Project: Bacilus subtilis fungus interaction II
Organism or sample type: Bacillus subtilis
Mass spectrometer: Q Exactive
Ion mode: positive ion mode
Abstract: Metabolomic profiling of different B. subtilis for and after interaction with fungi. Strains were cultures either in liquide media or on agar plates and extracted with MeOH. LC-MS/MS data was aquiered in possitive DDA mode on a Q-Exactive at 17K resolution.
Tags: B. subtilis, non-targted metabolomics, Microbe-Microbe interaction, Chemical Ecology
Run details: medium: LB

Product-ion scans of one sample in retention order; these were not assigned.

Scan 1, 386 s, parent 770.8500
90.9768 (32), 158.9641 (48), 226.9520 (100), 362.9271 (15), 430.9119 (11)

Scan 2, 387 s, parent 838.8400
90.9766 (32), 158.9642 (41), 226.9516 (100), 362.9265 (24), 430.9162 (15), 571.1577 (3), 708.3629 (3), 708.9663 (4), 733.5422 (4)

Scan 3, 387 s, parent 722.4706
124.9375 (11), 167.9797 (21), 185.9901 (5), 231.0567 (3), 401.2073 (7), 423.1885 (6), 437.2096 (4), 466.2322 (4), 576.0392 (3), 722.4700 (100)

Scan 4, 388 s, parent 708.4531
95.0166 (3), 105.9255 (3), 124.9376 (14), 131.8256 (3), 153.9006 (3), 167.9799 (37), 185.9901 (11), 240.1774 (3), 287.1962 (5), 312.8497 (4), 401.2072 (21), 423.1903 (13), 466.2342 (6), 537.6779 (3), 708.4558 (100)

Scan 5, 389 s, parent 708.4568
92.9175 (2), 124.9374 (10), 141.8760 (3), 167.9795 (24), 185.9903 (11), 214.9504 (2), 284.7751 (3), 287.1954 (3), 401.2076 (13), 423.1909 (4), 445.8359 (2), 466.2315 (13), 665.4113 (3), 708.4561 (100)

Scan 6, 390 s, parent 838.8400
90.9767 (29), 158.9646 (47), 226.9518 (100), 362.9253 (24), 430.9180 (19)

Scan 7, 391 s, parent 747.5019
105.0699 (3), 159.0815 (4), 161.0603 (3), 161.0965 (11), 177.0917 (5), 187.0762 (5), 189.0918 (10), 195.0027 (2), 205.0864 (59), 207.1014 (3), 223.0970 (14), 233.0806 (20), 251.0918 (80), 269.1024 (21), 463.2297 (5), 491.4195 (2), 554.9863 (3), 575.3573 (16), 687.4798 (13), 747.5019 (100)

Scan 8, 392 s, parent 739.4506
176.9924 (4), 198.9745 (100), 244.1327 (3), 308.1495 (13), 369.3488 (3), 467.0747 (3), 475.2520 (3), 590.2343 (4), 705.8778 (3), 739.4470 (59)

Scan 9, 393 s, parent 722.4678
124.9379 (9), 167.9804 (30), 176.9910 (4), 185.9908 (17), 280.2337 (4), 354.4314 (4), 387.0838 (4), 401.2063 (26), 415.2225 (7), 423.1884 (17), 466.2330 (7), 619.0080 (6), 722.4717 (100)

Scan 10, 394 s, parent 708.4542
96.8826 (3), 124.9381 (12), 167.9801 (29), 185.9910 (7), 188.9138 (3), 243.9700 (2), 401.2073 (15), 419.0368 (3), 423.1909 (5), 430.4887 (3), 437.2038 (3), 454.1750 (3), 466.2325 (5), 473.1794 (3), 601.1385 (3), 708.4564 (100)

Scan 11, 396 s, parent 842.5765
141.8440 (5), 143.1650 (6), 226.1586 (5), 227.1440 (7), 254.1537 (40), 255.1385 (8), 272.1644 (11), 273.1494 (6), 282.1496 (28), 300.1589 (40), 315.8498 (5), 318.1699 (27), 328.1545 (20), 346.1673 (39), 364.1783 (10), 498.2874 (8), 610.4072 (9), 670.4327 (9), 782.5501 (20), 784.6579 (7), 809.1046 (6), 842.5760 (100)

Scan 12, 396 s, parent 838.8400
90.9767 (34), 158.9644 (48), 226.9520 (100), 226.9740 (5), 294.9418 (3), 362.9276 (32), 430.9149 (17)

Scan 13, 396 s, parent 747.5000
78.0837 (4), 133.1004 (5), 177.0919 (6), 205.0866 (34), 223.0967 (6), 233.0823 (18), 251.0918 (62), 269.1024 (22), 747.5024 (100)

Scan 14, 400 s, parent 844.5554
708.4540 (12), 776.5657 (100), 784.5823 (5)

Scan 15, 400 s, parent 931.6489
123.9924 (5), 213.0910 (19), 231.1012 (21), 241.0865 (11), 259.0971 (63), 277.1068 (25), 287.0904 (19), 305.1028 (44), 323.1129 (25), 705.0263 (6), 931.6491 (100)

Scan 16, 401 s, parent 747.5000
77.0457 (3), 79.0296 (3), 91.9251 (7), 159.0813 (4), 161.0966 (5), 189.0917 (5), 195.0044 (4), 205.0859 (36), 217.0387 (4), 233.0813 (25), 251.0917 (100), 269.1030 (13), 306.8983 (4), 345.3258 (4), 366.1701 (4), 377.9034 (4), 477.2294 (5), 561.0027 (4), 570.9135 (4), 575.3582 (4), 687.4814 (12), 747.5009 (80)

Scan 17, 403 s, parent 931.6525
96.9676 (2), 112.9800 (2), 185.0972 (4), 203.1070 (2), 213.0921 (12), 231.1028 (12), 233.1196 (2), 241.0864 (10), 243.1038 (3), 259.0971 (33), 261.1125 (3), 277.1076 (11), 287.0912 (13), 298.6769 (2), 305.1016 (28), 323.1136 (27), 587.3544 (2), 647.3841 (2), 699.4748 (2), 848.9783 (2), 871.6285 (11), 931.6502 (100)

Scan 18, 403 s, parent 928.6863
143.1476 (3), 242.1533 (4), 270.1495 (6), 285.9030 (3), 288.1589 (6), 312.8573 (3), 316.1549 (4), 362.1589 (13), 380.1701 (4), 403.7632 (3), 522.5207 (3), 532.2878 (3), 618.9954 (3), 644.4163 (4), 739.1954 (3), 756.5396 (6), 799.0413 (4), 868.6612 (11), 928.6880 (100)

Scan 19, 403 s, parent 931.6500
213.0919 (14), 215.1073 (2), 225.0925 (2), 231.1019 (15), 233.1175 (3), 241.0874 (14), 243.1019 (3), 259.0966 (38), 261.1120 (2), 277.1073 (19), 287.0916 (20), 295.1181 (3), 305.1018 (29), 323.1129 (38), 501.3188 (4), 587.3571 (3), 647.3784 (3), 759.5027 (3), 811.6140 (3), 871.6245 (14), 927.1519 (2), 931.6509 (100)

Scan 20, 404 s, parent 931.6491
185.0976 (3), 213.0904 (23), 215.1086 (5), 231.1020 (19), 241.0870 (15), 243.1025 (6), 259.0966 (35), 261.1136 (4), 269.0795 (5), 277.1069 (18), 287.0908 (26), 295.1160 (4), 305.1036 (24), 323.1132 (39), 522.7081 (4), 699.4760 (6), 736.6465 (4), 759.5019 (5), 871.6276 (5), 931.6481 (100)

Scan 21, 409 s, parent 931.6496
118.8981 (5), 168.9535 (4), 213.0916 (7), 215.1078 (5), 231.1021 (18), 241.0856 (10), 249.1124 (7), 259.0974 (31), 277.1075 (10), 287.0912 (17), 295.1178 (8), 305.1029 (23), 323.1129 (28), 442.9334 (5), 454.6774 (5), 931.6512 (100)

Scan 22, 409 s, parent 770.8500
90.9767 (29), 158.9643 (48), 226.9520 (100), 362.9278 (21), 430.9136 (5)

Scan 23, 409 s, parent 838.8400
90.9768 (31), 158.9644 (52), 226.9517 (100), 362.9271 (27), 430.9139 (13)

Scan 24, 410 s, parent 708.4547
89.9691 (2), 124.9376 (9), 167.9801 (27), 185.9914 (8), 249.2040 (2), 287.1956 (8), 387.1907 (3), 401.2067 (16), 423.1906 (3), 452.2188 (2), 466.2302 (8), 558.2545 (2), 708.4560 (100)

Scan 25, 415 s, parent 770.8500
90.9768 (33), 158.9646 (48), 226.9519 (100), 362.9280 (22), 430.9142 (8)

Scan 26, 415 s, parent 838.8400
90.9768 (27), 158.9643 (35), 226.9519 (100), 294.9386 (3), 362.9265 (19), 430.9141 (14)

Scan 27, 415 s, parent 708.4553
124.9378 (12), 134.0636 (2), 138.0694 (3), 142.9488 (3), 167.9800 (35), 176.9925 (3), 177.9544 (3), 185.9903 (9), 287.1942 (4), 401.2074 (18), 402.3557 (3), 423.1889 (4), 452.2161 (5), 466.2294 (10), 473.7923 (3), 590.4011 (3), 665.4131 (3), 708.4559 (100)

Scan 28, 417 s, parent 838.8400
90.9768 (31), 158.9641 (46), 226.9519 (100), 294.9381 (4), 362.9276 (29), 430.9160 (17)

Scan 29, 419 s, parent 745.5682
86.9751 (2), 95.0857 (2), 195.0032 (39), 203.8635 (2), 267.1357 (2), 269.8600 (2), 409.1870 (3), 521.3112 (8), 633.4347 (17), 666.1571 (2), 704.9088 (2), 745.5621 (100)

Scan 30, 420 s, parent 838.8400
90.9768 (42), 158.9645 (69), 215.9220 (3), 217.9082 (3), 226.9519 (100), 323.8329 (3), 362.9279 (34), 385.3503 (3), 397.2413 (3), 397.8276 (4), 423.2570 (3), 425.8369 (4), 430.9154 (21), 458.4663 (4), 622.4445 (4)

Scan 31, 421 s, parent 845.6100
177.1270 (3), 184.1992 (3), 207.1012 (8), 235.0965 (16), 297.0969 (5), 314.2002 (3), 557.5230 (4), 677.7426 (4), 682.2853 (4), 709.4554 (19), 733.4858 (8), 767.1699 (3), 785.5912 (4), 845.6129 (100)

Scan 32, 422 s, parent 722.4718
124.9380 (17), 162.9918 (3), 167.9799 (33), 176.9927 (4), 185.9911 (5), 301.2115 (5), 401.2070 (18), 415.2223 (5), 423.1898 (6), 430.0974 (3), 464.8140 (4), 466.2319 (12), 579.1777 (3), 715.2590 (4), 722.4710 (100)

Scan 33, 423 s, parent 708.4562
100.0842 (2), 124.9377 (13), 167.9798 (35), 176.9933 (3), 185.9911 (10), 284.8791 (2), 287.1956 (4), 359.6855 (2), 362.3314 (2), 401.2076 (17), 415.2224 (2), 423.1884 (9), 466.2318 (9), 472.8853 (2), 597.9615 (2), 708.4573 (100)

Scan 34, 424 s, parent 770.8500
90.9768 (38), 158.9645 (57), 226.9520 (100), 362.9274 (22), 430.9150 (10)

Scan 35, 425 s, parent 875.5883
198.9742 (27), 213.0923 (7), 215.1071 (6), 231.1039 (9), 241.0869 (12), 259.0963 (38), 277.1071 (9), 287.0939 (16), 305.1026 (21), 323.1133 (40), 442.3279 (6), 646.8405 (6), 739.4498 (35), 815.5625 (9), 875.5895 (100)

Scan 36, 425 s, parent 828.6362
101.9777 (6), 179.9419 (6), 279.1564 (7), 391.2823 (100), 575.4297 (13), 828.6311 (96)

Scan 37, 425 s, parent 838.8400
90.9768 (26), 158.9645 (45), 226.9520 (100), 294.9394 (8), 362.9273 (21), 430.9154 (16)

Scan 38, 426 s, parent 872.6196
96.8679 (5), 145.0938 (4), 158.9640 (6), 167.9811 (5), 201.0923 (4), 226.9533 (9), 260.0467 (4), 328.3833 (4), 362.1591 (6), 378.8243 (4), 386.3755 (4), 406.3478 (4), 474.3427 (4), 588.3568 (6), 627.3683 (4), 700.4711 (6), 736.4852 (22), 774.9467 (5), 812.6003 (18), 872.6230 (100)

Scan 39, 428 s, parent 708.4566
78.0774 (2), 124.9379 (8), 130.9590 (2), 167.9800 (26), 184.1512 (2), 185.9903 (7), 202.7586 (2), 284.1812 (2), 287.1954 (3), 374.7455 (2), 387.1927 (3), 401.2063 (12), 415.2271 (2), 423.1887 (4), 466.2321 (8), 478.7467 (2), 665.4185 (3), 708.4565 (100)

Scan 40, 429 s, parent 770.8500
90.9767 (35), 158.9644 (48), 226.9521 (100), 362.9289 (20), 430.9167 (12)

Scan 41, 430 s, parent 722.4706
124.8932 (2), 124.9380 (12), 167.9800 (30), 176.9930 (2), 181.9952 (2), 185.9907 (11), 287.9575 (2), 301.2118 (4), 401.2084 (11), 415.2226 (4), 420.4626 (2), 423.1911 (7), 466.2330 (5), 722.4728 (100)

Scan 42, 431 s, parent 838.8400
90.9769 (34), 158.9645 (74), 226.9519 (100), 294.9388 (9), 362.9271 (29), 430.9157 (21)

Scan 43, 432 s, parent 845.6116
92.1064 (1), 161.0965 (2), 177.0915 (2), 187.0760 (3), 189.0914 (10), 205.0869 (3), 207.1020 (16), 217.0866 (6), 233.0814 (12), 235.0971 (10), 251.0922 (7), 261.0760 (8), 279.0869 (23), 297.0974 (14), 449.2162 (3), 561.3444 (9), 673.4684 (9), 709.4623 (7), 733.4881 (6), 785.5894 (11), 805.5569 (2), 845.6137 (100)

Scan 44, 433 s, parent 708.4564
90.9137 (2), 124.9379 (18), 132.0224 (2), 167.9799 (37), 176.9913 (3), 185.9910 (16), 287.1948 (3), 312.7793 (2), 330.0933 (2), 341.1745 (3), 345.0862 (3), 401.2059 (14), 423.1881 (10), 437.2014 (3), 562.5558 (2), 708.4562 (100)

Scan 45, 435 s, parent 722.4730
75.9828 (2), 86.0798 (2), 124.9376 (15), 167.9799 (35), 176.9930 (3), 181.9962 (3), 185.9905 (5), 211.1079 (2), 226.0222 (3), 301.2104 (2), 328.9297 (2), 401.2074 (14), 415.2226 (5), 418.3549 (2), 423.1889 (10), 466.2290 (9), 722.4722 (100)

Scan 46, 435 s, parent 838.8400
90.9768 (30), 158.9643 (57), 226.9520 (100), 294.9394 (4), 362.9267 (34), 430.9133 (25)

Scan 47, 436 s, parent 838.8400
90.9768 (29), 158.9645 (46), 226.9521 (100), 362.9272 (23), 430.9155 (17)

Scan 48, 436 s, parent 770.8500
90.9768 (27), 158.9643 (43), 226.9520 (100), 294.9397 (5), 362.9281 (25), 430.9139 (10)

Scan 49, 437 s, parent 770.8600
90.9768 (35), 158.9644 (46), 226.9519 (100), 294.9392 (3), 362.9274 (27), 430.9139 (12)

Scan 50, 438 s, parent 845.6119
161.0966 (3), 187.0763 (3), 189.0914 (10), 205.0867 (3), 207.1019 (16), 215.0715 (2), 217.0861 (6), 233.0815 (14), 235.0971 (8), 251.0919 (6), 261.0759 (11), 279.0866 (28), 297.0965 (23), 305.1721 (2), 448.8721 (2), 561.3436 (9), 594.6285 (2), 673.4637 (13), 709.4627 (8), 733.4899 (7), 785.5803 (15), 845.6129 (100)

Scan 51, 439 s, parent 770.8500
90.9768 (37), 158.9643 (50), 226.9520 (100), 362.9265 (16), 430.9149 (7)

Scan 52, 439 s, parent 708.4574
91.9304 (3), 124.9373 (19), 167.9801 (34), 185.9907 (14), 204.9562 (2), 214.8651 (2), 226.0218 (3), 252.9931 (2), 287.1975 (4), 387.1930 (3), 396.0361 (3), 401.2083 (21), 412.2935 (3), 423.1880 (4), 452.2101 (3), 466.2319 (4), 481.9186 (2), 614.7102 (2), 708.4562 (100)

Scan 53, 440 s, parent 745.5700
123.8395 (2), 176.9928 (2), 195.0031 (61), 341.9899 (2), 351.0806 (2), 521.3116 (8), 544.7979 (2), 551.5040 (4), 633.4279 (20), 641.3326 (2), 664.9039 (2), 745.5613 (100)

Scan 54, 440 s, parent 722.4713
124.9377 (9), 151.9475 (2), 167.9800 (26), 170.9683 (2), 176.9926 (4), 181.9960 (8), 185.9908 (4), 218.7709 (2), 301.2112 (3), 401.2078 (12), 415.2220 (2), 423.1884 (7), 466.2316 (8), 722.4722 (100)

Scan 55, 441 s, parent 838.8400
90.9769 (22), 158.9644 (47), 226.9522 (100), 294.9388 (6), 362.9278 (30), 430.9155 (23)

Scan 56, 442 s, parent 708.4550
91.9305 (2), 92.9083 (2), 124.9378 (11), 167.9799 (31), 185.9908 (12), 226.0227 (3), 287.1946 (4), 387.1903 (3), 401.2063 (13), 415.2212 (3), 423.1900 (11), 452.2193 (3), 466.2331 (4), 708.4567 (100)

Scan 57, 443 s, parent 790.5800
111.9986 (4), 134.8442 (5), 167.9798 (25), 185.9912 (6), 233.0815 (9), 234.0844 (5), 251.0923 (10), 261.0768 (5), 279.0863 (34), 280.0896 (9), 297.0952 (19), 301.2083 (5), 401.2060 (7), 436.2678 (5), 466.2297 (6), 661.1825 (5), 722.4716 (100)

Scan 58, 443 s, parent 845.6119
116.9489 (2), 161.0970 (3), 187.0757 (5), 189.0916 (5), 200.9228 (2), 205.0862 (13), 207.1021 (10), 215.0708 (4), 217.0869 (4), 233.0811 (45), 235.0962 (10), 237.9086 (3), 251.0914 (28), 261.0757 (29), 279.0868 (58), 297.0965 (42), 449.2150 (3), 561.3412 (9), 608.5661 (3), 709.4573 (5), 785.5862 (9), 845.6125 (100)

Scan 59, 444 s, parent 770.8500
90.9768 (38), 158.9643 (62), 226.9519 (100), 294.9394 (3), 362.9258 (23), 430.9131 (13)

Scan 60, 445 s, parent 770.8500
90.9768 (42), 158.9645 (57), 226.9296 (3), 226.9520 (100), 241.0706 (6), 362.9261 (18), 430.9144 (7)

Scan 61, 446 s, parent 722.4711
102.0655 (2), 124.9378 (9), 142.9480 (3), 167.9799 (20), 176.9927 (2), 185.9906 (9), 387.1929 (2), 397.4127 (2), 401.2071 (12), 415.2244 (3), 423.1906 (4), 466.2319 (4), 480.2486 (3), 620.7455 (2), 679.4232 (3), 722.4725 (100)

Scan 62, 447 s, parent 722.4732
102.0645 (2), 124.9378 (16), 167.9801 (41), 173.9890 (2), 176.9919 (3), 181.9966 (8), 185.9909 (9), 287.1948 (4), 301.2122 (4), 377.8819 (2), 401.2074 (13), 415.2236 (5), 423.1893 (10), 466.2321 (10), 621.2349 (3), 621.4618 (3), 679.4349 (2), 722.4720 (100)

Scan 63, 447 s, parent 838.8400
90.9769 (27), 158.9644 (45), 226.9521 (100), 362.9272 (29), 430.9151 (21)
